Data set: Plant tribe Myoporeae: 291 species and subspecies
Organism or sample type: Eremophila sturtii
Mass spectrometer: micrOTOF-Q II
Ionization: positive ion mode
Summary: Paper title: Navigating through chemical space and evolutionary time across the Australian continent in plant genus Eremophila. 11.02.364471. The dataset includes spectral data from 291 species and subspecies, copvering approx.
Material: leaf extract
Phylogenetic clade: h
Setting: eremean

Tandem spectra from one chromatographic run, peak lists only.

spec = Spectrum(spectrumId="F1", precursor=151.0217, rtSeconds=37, msms=[(66.018, 42), (68.982, 100), (69.983, 11), (70.979, 12), (82.016, 19), (86.992, 24), (96.988, 9), (110.008, 49), (128.019, 30), (130.017, 8)])

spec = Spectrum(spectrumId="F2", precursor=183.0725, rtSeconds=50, msms=[(61.032, 10), (65.036, 9), (69.034, 100), (71.046, 9), (73.031, 8), (83.049, 24), (85.028, 42), (87.044, 8), (99.044, 10), (111.045, 7)])

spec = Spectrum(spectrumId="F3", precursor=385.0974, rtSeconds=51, msms=[(111.053, 6), (165.059, 6), (203.051, 11), (205.068, 100), (206.074, 5)])

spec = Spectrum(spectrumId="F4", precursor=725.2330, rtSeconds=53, msms=[(123.045, 12), (163.062, 7), (165.054, 56), (166.059, 9), (183.065, 100), (184.066, 7), (201.077, 11), (267.089, 9), (345.115, 5), (347.125, 5)])

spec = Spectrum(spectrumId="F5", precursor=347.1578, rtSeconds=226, msms=[(81.069, 19), (85.030, 10), (93.069, 7), (109.103, 7), (121.102, 19), (123.114, 8), (139.115, 9), (167.105, 10), (185.117, 100), (186.120, 14)])

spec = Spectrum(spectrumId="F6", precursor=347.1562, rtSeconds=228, msms=[(81.069, 14), (85.027, 6), (93.072, 6), (121.101, 14), (123.116, 8), (125.060, 7), (139.116, 9), (167.107, 18), (185.119, 100), (186.122, 20)])

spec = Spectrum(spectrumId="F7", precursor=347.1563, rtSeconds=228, msms=[(81.072, 12), (85.024, 6), (95.086, 7), (121.102, 13), (127.047, 5), (139.118, 6), (167.107, 8), (185.117, 100), (186.121, 13), (249.044, 6)])

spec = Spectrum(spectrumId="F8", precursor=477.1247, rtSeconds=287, msms=[(97.025, 7), (101.059, 6), (123.046, 6), (145.027, 6), (145.066, 5), (153.052, 6), (161.062, 4), (163.039, 100), (164.041, 13), (325.094, 13)])

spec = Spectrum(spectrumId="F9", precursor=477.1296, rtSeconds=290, msms=[(85.025, 3), (97.028, 7), (163.040, 100), (164.045, 11), (165.048, 5), (181.053, 4), (261.074, 5), (307.073, 5), (325.088, 15), (326.094, 3)])

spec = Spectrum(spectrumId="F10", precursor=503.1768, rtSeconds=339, msms=[(85.028, 9), (137.059, 100), (138.061, 9), (161.059, 25), (175.076, 29), (199.083, 10), (279.101, 26), (311.128, 37), (312.130, 10), (323.125, 18)])

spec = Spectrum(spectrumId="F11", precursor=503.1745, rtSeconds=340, msms=[(137.058, 100), (161.058, 22), (175.072, 31), (187.075, 17), (199.075, 14), (251.101, 13), (279.102, 23), (311.131, 53), (312.130, 13), (323.129, 18)])

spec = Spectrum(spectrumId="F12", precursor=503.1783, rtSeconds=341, msms=[(137.059, 100), (138.064, 11), (161.059, 17), (175.074, 25), (187.078, 8), (279.110, 13), (291.098, 10), (311.126, 48), (312.136, 7), (323.128, 15)])

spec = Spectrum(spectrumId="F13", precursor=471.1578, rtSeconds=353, msms=[(71.049, 33), (72.054, 4), (85.028, 34), (86.031, 6), (103.037, 4), (129.056, 22), (147.064, 8), (163.039, 100), (164.042, 11), (325.093, 12)])

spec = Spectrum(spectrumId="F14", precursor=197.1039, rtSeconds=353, msms=[(79.056, 14), (91.056, 44), (93.070, 30), (95.050, 16), (105.070, 55), (107.085, 78), (133.102, 100), (135.115, 30), (161.095, 24), (179.110, 21)])

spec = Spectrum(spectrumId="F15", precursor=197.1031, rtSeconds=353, msms=[(79.055, 20), (81.070, 17), (91.055, 41), (93.069, 36), (105.070, 69), (107.085, 71), (119.082, 16), (133.101, 100), (161.097, 21), (179.109, 21)])

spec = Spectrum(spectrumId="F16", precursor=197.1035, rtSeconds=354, msms=[(91.056, 34), (93.070, 44), (105.071, 42), (107.085, 53), (109.101, 11), (119.083, 12), (133.101, 100), (135.115, 14), (161.094, 18), (179.105, 31)])

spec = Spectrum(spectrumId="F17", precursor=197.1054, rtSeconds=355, msms=[(77.038, 11), (91.054, 44), (93.071, 25), (105.070, 38), (107.085, 74), (123.041, 12), (133.101, 100), (135.116, 17), (161.092, 23), (179.105, 10)])

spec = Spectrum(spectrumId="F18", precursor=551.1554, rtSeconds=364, msms=[(127.045, 3), (176.087, 3), (177.056, 100), (178.056, 11), (195.064, 3), (303.051, 15), (304.045, 2), (321.090, 4), (321.144, 4), (339.111, 9)])

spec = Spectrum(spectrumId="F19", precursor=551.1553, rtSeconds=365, msms=[(109.024, 3), (127.038, 4), (177.054, 100), (178.060, 5), (266.089, 2), (303.050, 18), (304.048, 3), (321.091, 5), (339.099, 10), (371.173, 3)])

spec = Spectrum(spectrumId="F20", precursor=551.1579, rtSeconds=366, msms=[(125.025, 3), (127.036, 3), (159.028, 3), (177.055, 100), (178.057, 13), (195.071, 6), (303.048, 14), (321.097, 6), (339.105, 11), (340.121, 3)])

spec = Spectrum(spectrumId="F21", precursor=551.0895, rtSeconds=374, msms=[(105.019, 3), (127.039, 4), (145.046, 4), (177.054, 100), (178.058, 11), (303.049, 24), (304.051, 6), (321.095, 8), (321.139, 3), (339.107, 11)])

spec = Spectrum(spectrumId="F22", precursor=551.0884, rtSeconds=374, msms=[(85.027, 4), (127.039, 7), (145.028, 3), (145.046, 4), (177.055, 100), (178.057, 15), (303.046, 33), (304.051, 7), (321.097, 5), (339.111, 14)])

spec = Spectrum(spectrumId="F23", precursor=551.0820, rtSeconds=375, msms=[(85.031, 7), (105.018, 6), (109.028, 10), (127.040, 13), (177.056, 100), (178.056, 9), (303.052, 50), (304.076, 6), (321.102, 6), (339.105, 13)])

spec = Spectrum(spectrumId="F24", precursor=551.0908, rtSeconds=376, msms=[(85.028, 8), (97.031, 9), (105.019, 13), (109.026, 6), (127.036, 11), (177.055, 85), (303.052, 100), (304.053, 27), (321.105, 8), (339.108, 12)])

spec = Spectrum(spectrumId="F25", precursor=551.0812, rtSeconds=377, msms=[(85.030, 12), (109.033, 15), (127.040, 30), (145.046, 16), (159.035, 14), (177.054, 81), (178.064, 16), (303.051, 100), (304.062, 15), (339.107, 13)])

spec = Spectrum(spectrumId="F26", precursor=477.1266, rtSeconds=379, msms=[(123.050, 3), (135.047, 3), (153.054, 6), (163.039, 100), (164.041, 11), (191.032, 3), (194.048, 4), (307.070, 4), (325.090, 22), (326.088, 4)])

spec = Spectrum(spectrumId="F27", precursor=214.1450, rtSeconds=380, msms=[(129.082, 38), (157.095, 81), (172.110, 62), (183.085, 40), (184.108, 100), (198.128, 57), (199.131, 49)])

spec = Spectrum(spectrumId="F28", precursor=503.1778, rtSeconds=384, msms=[(85.028, 21), (137.061, 100), (138.058, 15), (163.073, 11), (175.078, 34), (199.080, 17), (279.102, 19), (291.116, 13), (311.125, 36), (323.125, 21)])

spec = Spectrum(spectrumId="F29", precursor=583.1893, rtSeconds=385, msms=[(163.042, 5), (175.040, 5), (179.066, 8), (197.078, 6), (207.065, 100), (208.068, 12), (351.156, 4), (369.118, 22), (450.084, 4)])

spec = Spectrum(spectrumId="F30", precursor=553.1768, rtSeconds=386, msms=[(117.030, 4), (145.024, 4), (177.054, 100), (178.058, 20), (179.070, 10), (180.070, 3), (195.067, 4), (321.087, 5), (339.102, 13), (340.101, 8)])
